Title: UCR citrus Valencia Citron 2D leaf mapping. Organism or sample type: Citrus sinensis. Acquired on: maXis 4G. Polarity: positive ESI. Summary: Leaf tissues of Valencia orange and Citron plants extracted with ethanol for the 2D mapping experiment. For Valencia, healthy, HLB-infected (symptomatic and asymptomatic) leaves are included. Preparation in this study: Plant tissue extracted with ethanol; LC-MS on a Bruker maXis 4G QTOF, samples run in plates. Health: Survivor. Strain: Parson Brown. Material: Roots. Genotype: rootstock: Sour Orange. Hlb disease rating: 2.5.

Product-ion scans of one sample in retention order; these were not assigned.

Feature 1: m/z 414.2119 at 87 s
abundant (> 50 %): [136.0611; 174.0753; 414.2104]
less abundant (15–50 %): [121.0638; 130.0849; 396.2040; 412.1482]
low abundance (≤ 15 %): [85.0280; 94.0638; 112.0736; 127.0345; 135.0441; 137.0592; 145.0275; 149.0581; 152.1030; 167.0706; 175.0652; 177.0548; 352.2060; 397.2010; 412.0964]

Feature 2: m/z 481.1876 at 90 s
abundant (> 50 %): [319.1384; 481.1885]
less abundant (15–50 %): [177.0533; 479.1763]
low abundance (≤ 15 %): [98.9743; 119.0493; 127.0387; 145.0270; 145.0473; 150.0925; 154.0419; 167.0667; 178.0561; 179.0889; 230.0798; 232.0565; 255.1421; 319.1042; 321.1378; 452.1145; 459.0255; 461.1609]

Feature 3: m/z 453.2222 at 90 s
abundant (> 50 %): [453.2211]
less abundant (15–50 %): [112.0735; 136.0369; 140.0702; 154.0497; 177.0528; 280.0804; 451.1809]
low abundance (≤ 15 %): [121.0639; 127.0371; 151.1132; 152.1104; 158.0815; 203.0879; 207.1384; 284.1076; 298.1005; 302.1243; 331.1119; 369.1073; 435.1843; 451.2383]

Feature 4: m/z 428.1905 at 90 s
abundant (> 50 %): [121.0631; 428.1902]
less abundant (15–50 %): [145.0243; 145.0498; 152.1056; 177.0530; 426.1071; 426.1841]
low abundance (≤ 15 %): [85.0262; 122.0666; 127.0367; 148.0721; 152.0668; 178.0581; 229.1573; 245.1135; 265.1417; 266.1417; 289.0909; 305.1617; 307.0997; 390.1326]

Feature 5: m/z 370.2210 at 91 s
abundant (> 50 %): [130.0846; 177.0525; 370.2205]
less abundant (15–50 %): [145.0276; 149.0582]
low abundance (≤ 15 %): [81.0335; 99.0416; 105.0192; 121.0642; 127.0352; 131.0850; 137.0619; 145.0447; 149.1305; 150.0678; 167.0667; 177.0077; 178.0591; 208.0951; 308.2234; 329.1152; 368.1640]

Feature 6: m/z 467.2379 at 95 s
abundant (> 50 %): [467.2387]
low abundance (≤ 15 %): [83.0474; 105.0334; 127.0362; 130.0583; 145.0492; 160.0750; 161.0774; 163.0381; 178.0848; 184.0751; 202.0883; 205.1033; 205.1319; 220.0934; 227.0936; 234.0948; 262.0676; 268.0933; 325.0900; 449.2166; 465.2137]

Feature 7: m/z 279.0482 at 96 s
abundant (> 50 %): [105.0320]
less abundant (15–50 %): [161.0529; 260.0523; 263.0388]
low abundance (≤ 15 %): [106.0307; 106.0440; 168.0657; 169.0043; 172.0746; 188.0311; 191.0335; 216.0272; 217.0142; 217.0374; 232.0634; 245.0032; 245.0296; 260.0126; 260.1095; 262.9622; 264.0493; 277.0819]

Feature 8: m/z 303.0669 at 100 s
abundant (> 50 %): [303.0683]
less abundant (15–50 %): [259.0919; 285.0518]
low abundance (≤ 15 %): [89.0160; 93.0719; 118.1228; 132.9574; 139.0007; 140.0713; 150.9686; 171.1170; 174.9672; 207.0191; 213.9762; 239.0730; 245.1219; 266.1548; 273.0107; 281.0341; 285.0217; 285.0901; 301.1189]

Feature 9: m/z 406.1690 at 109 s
abundant (> 50 %): [140.0685; 162.0521; 177.0546; 207.0663; 207.1344; 225.0752; 284.1118; 302.1199; 404.1556]
less abundant (15–50 %): [112.0764; 113.0774; 145.0318; 157.1122; 158.0788; 175.0396; 189.1283; 208.1398; 225.1511; 226.1520; 285.1177; 286.1270; 404.1071]

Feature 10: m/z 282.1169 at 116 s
abundant (> 50 %): [247.0799]
less abundant (15–50 %): [173.0436]
low abundance (≤ 15 %): [83.0507; 84.0512; 121.0646; 125.0592; 149.0619; 150.0585; 161.0419; 174.0489; 188.0449; 201.0361; 207.0121; 223.0496; 223.1336; 224.0712; 247.0477; 248.0945; 258.9809; 263.0904; 266.1779; 282.1189]

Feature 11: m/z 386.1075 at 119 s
abundant (> 50 %): [120.0434; 138.0542]
less abundant (15–50 %): [145.0466; 207.0641; 223.1303; 282.0930; 386.1095]
low abundance (≤ 15 %): [85.0271; 105.0200; 122.0228; 127.0378; 137.0596; 159.0290; 162.0527; 177.0496; 180.0656; 205.1238; 210.0514; 225.1436; 228.0609; 231.0515; 368.1004]

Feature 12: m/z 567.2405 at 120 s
abundant (> 50 %): [481.2016; 567.2377]
less abundant (15–50 %): [85.0271; 177.0514; 249.0550; 259.1190; 299.1089; 302.1256]
low abundance (≤ 15 %): [127.0372; 145.0483; 195.0623; 227.1577; 281.0996; 284.1082; 306.0889; 337.1059; 439.1855; 527.4510; 564.2060; 564.2358; 565.1588; 565.2742]

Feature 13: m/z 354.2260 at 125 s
abundant (> 50 %): [130.0855; 354.2263]
low abundance (≤ 15 %): [85.0262; 121.0999; 127.0347; 145.0508; 159.0814; 173.1321; 177.0493; 187.0743; 218.0676; 235.0730; 238.0420; 238.0843; 253.0731; 294.6900; 303.0515; 310.8737; 336.0739; 352.0984; 352.1548; 352.6530]

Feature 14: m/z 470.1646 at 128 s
abundant (> 50 %): [222.1112]
less abundant (15–50 %): [177.0532; 470.1649]
low abundance (≤ 15 %): [85.0300; 105.0181; 140.0714; 145.0271; 145.0491; 178.0560; 191.0770; 207.0694; 207.1106; 207.1366; 222.0659; 223.1154; 224.1175; 225.1474; 231.0513; 237.0246; 281.1523; 451.1962; 467.1551]

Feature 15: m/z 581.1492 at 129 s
abundant (> 50 %): [581.1522]
less abundant (15–50 %): [127.0382; 139.0366; 177.0554; 299.0532; 309.0763; 329.0601; 337.1067; 359.0801; 441.1209; 449.1078; 561.1550; 579.1744; 579.2318]
low abundance (≤ 15 %): [219.1774; 284.1058; 300.0616; 353.0979; 383.0786; 413.0807; 431.0922; 578.2639]

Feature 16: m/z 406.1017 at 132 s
abundant (> 50 %): [406.1010]
low abundance (≤ 15 %): [85.0273; 105.0150; 123.1172; 127.0371; 129.0524; 145.0465; 192.0084; 261.0557; 270.0677; 283.0698; 294.0933; 295.2570; 301.1123; 303.0790; 326.0174; 333.0704; 359.0407; 375.1687; 380.2994; 395.0656; 396.0706]

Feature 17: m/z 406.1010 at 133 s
abundant (> 50 %): [406.1037]
less abundant (15–50 %): [97.0257; 127.0377; 129.0571; 153.0184; 157.1178; 262.0513; 359.0401]
low abundance (≤ 15 %): [105.0186; 159.0586; 204.9774; 207.1225; 209.1557; 211.1455; 225.0367; 225.1082; 248.1321; 303.0827; 377.0540; 378.0587; 389.1286; 395.0728]

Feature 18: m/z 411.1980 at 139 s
abundant (> 50 %): [411.1979]
low abundance (≤ 15 %): [83.0880; 103.0347; 121.0628; 127.0436; 128.0685; 145.0504; 147.0770; 149.0949; 152.0444; 167.1066; 176.0590; 188.0888; 189.0415; 200.9190; 205.1214; 217.1231; 254.1141; 293.0534; 304.1213; 337.0918; 409.1530]

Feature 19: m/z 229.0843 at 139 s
abundant (> 50 %): [229.0864]
low abundance (≤ 15 %): [117.9340; 121.0626; 124.9666; 144.0964; 155.0879; 158.0714; 159.0418; 175.0142; 175.0401; 181.0826; 182.0885; 187.0379; 192.0651; 195.0214; 201.0850; 211.0116; 211.0752; 211.1694; 213.0301; 213.0679; 215.0709]

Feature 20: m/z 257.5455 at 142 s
abundant (> 50 %): [137.0232; 151.0394; 175.0374; 184.0485; 207.1358; 217.0463; 225.0094; 229.0484; 243.0161; 254.0387]
less abundant (15–50 %): [109.0267; 155.0323; 155.0611; 158.9936; 159.0866; 195.0261; 197.1365; 228.0707; 234.9464; 236.0535; 238.1526; 255.1107]

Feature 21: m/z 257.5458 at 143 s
abundant (> 50 %): [159.0000; 205.0479; 227.0625; 229.0492; 234.9466; 237.1044; 241.0829; 246.0710]
less abundant (15–50 %): [106.9768; 135.9093; 165.0404; 184.1376; 200.0438; 201.0598; 205.0200; 213.0410; 217.0496; 231.0588; 233.0137; 236.0917; 247.0757; 248.0705]

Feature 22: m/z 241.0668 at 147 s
abundant (> 50 %): [229.0358; 241.0688]
less abundant (15–50 %): [150.0250; 181.0469; 209.0092; 220.0322; 227.0219]
low abundance (≤ 15 %): [85.0269; 121.0288; 132.0228; 153.0537; 159.0641; 160.9917; 177.0314; 186.0334; 191.0035; 197.0116; 201.0060; 219.0183; 228.0176; 230.0407; 237.0277]

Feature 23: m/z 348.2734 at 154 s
abundant (> 50 %): [348.2742]
less abundant (15–50 %): [273.0723; 328.0785]
low abundance (≤ 15 %): [95.0865; 145.0865; 153.0190; 159.0248; 177.0636; 203.0584; 211.1318; 221.0574; 245.2008; 276.2361; 294.2427; 310.0493; 311.1049; 319.0732; 328.2444; 330.1287; 330.2637; 339.1596; 346.2592]

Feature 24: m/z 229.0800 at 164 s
abundant (> 50 %): [175.0370; 183.0782; 187.0370]
less abundant (15–50 %): [98.9809; 119.0432; 123.9444; 127.0185; 140.0589; 140.9902; 142.9915; 147.0533; 153.0723; 158.9990; 176.0440; 177.0021; 181.9570; 187.0748; 202.9849; 213.0573; 213.0957; 215.0729; 219.0301]

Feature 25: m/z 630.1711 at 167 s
abundant (> 50 %): [303.0847]
less abundant (15–50 %): [304.0874; 449.1429; 476.1198; 630.1736]
low abundance (≤ 15 %): [85.0273; 129.0553; 147.0622; 153.0177; 177.0529; 325.0728; 331.0670; 331.0952; 345.0937; 359.0411; 377.0528; 395.0645; 431.1301; 465.1369; 466.1351; 503.0887; 611.1893]

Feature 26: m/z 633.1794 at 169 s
abundant (> 50 %): [633.1805]
less abundant (15–50 %): [630.1729]
low abundance (≤ 15 %): [85.0269; 149.0977; 153.0168; 177.0499; 207.0620; 287.0480; 301.0697; 303.0874; 304.0810; 325.0756; 331.0993; 359.0414; 377.0461; 395.0645; 419.0644; 476.1194; 483.1092; 503.0932; 630.6721; 631.1639]

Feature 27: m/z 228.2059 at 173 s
abundant (> 50 %): [183.1494]
less abundant (15–50 %): [156.1376; 163.0356; 173.0200; 184.1498; 185.0580; 187.0445; 187.0805; 209.1225; 213.0568; 228.2066]
low abundance (≤ 15 %): [82.9459; 98.9747; 153.0604; 158.0743; 158.9946; 159.0394; 169.0873; 177.0026; 183.0801; 186.8862; 211.0804]

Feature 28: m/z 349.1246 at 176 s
abundant (> 50 %): [349.1269]
less abundant (15–50 %): [245.1130; 347.0785]
low abundance (≤ 15 %): [87.0534; 119.0464; 125.0978; 126.9983; 163.0322; 192.2118; 243.1087; 302.0922; 309.0797; 309.1084; 314.0815; 317.0562; 323.0590; 327.0607; 330.2766; 331.0554; 332.0590; 341.6635; 347.2198]

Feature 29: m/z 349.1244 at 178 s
abundant (> 50 %): [245.1151; 349.1255]
less abundant (15–50 %): [119.0879; 164.0709; 192.0530; 194.0907; 219.0169; 264.1035; 282.7238; 291.0931; 307.0253; 330.1138; 342.0286; 347.1073]
low abundance (≤ 15 %): [121.0990; 140.9905; 170.1164; 202.0102; 228.0363; 229.1206; 270.1458; 271.0071]

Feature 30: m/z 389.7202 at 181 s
abundant (> 50 %): [389.7205]
less abundant (15–50 %): [165.0945; 375.7186]
low abundance (≤ 15 %): [86.0980; 96.0872; 105.0465; 127.0379; 219.0197; 219.1124; 234.0245; 237.0273; 237.1262; 245.1135; 254.1359; 280.0558; 311.1449; 340.2206; 353.7358; 355.2075; 376.2351; 377.1039; 387.2180]
